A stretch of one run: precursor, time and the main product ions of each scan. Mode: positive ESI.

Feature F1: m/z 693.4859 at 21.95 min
226.953 (3), 693.486 (100)

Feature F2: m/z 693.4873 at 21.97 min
226.954 (2), 693.486 (100)

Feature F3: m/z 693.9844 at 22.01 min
693.486 (100), 693.987 (82)

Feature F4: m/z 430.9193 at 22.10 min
90.977 (77), 158.965 (89), 226.953 (100), 227.955 (4), 429.320 (30)

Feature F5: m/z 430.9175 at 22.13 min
90.977 (70), 158.965 (92), 226.953 (100), 429.321 (24)

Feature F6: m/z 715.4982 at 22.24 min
226.952 (7), 265.964 (5), 575.504 (20), 576.506 (9), 715.498 (100)

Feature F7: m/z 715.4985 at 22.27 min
265.963 (4), 575.505 (12), 576.507 (6), 715.498 (100)

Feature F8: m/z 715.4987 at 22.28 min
90.977 (3), 129.988 (3), 226.953 (3), 265.964 (4), 311.296 (3), 575.504 (10), 576.510 (4), 713.521 (8), 715.499 (100)

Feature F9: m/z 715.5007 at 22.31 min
90.977 (3), 226.953 (4), 265.964 (3), 575.505 (6), 713.521 (8), 715.500 (100)

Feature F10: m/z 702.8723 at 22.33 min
90.977 (36), 158.965 (9), 226.953 (100), 227.956 (4), 294.941 (9), 362.928 (24), 430.916 (7)

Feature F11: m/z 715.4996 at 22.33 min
90.977 (2), 129.988 (2), 226.954 (4), 265.965 (4), 575.505 (6), 576.510 (2), 713.518 (4), 715.499 (100)

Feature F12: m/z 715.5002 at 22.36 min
226.952 (5), 265.964 (3), 575.504 (7), 576.507 (3), 715.499 (100)

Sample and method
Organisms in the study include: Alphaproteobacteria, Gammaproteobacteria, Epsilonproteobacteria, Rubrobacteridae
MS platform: maXis
Preparation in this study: Cultures (100 mL, mostly ASW/HD 1:10) grown 3-5 days; biomass extracted with acetone, reconstituted in acetonitrile; UPLC C18 column, positive ESI, Bruker maXis HD QToF, data-dependent MS/MS.
Material: bacterial cells
Method: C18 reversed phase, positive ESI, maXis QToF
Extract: acetone extract of biomass
Title: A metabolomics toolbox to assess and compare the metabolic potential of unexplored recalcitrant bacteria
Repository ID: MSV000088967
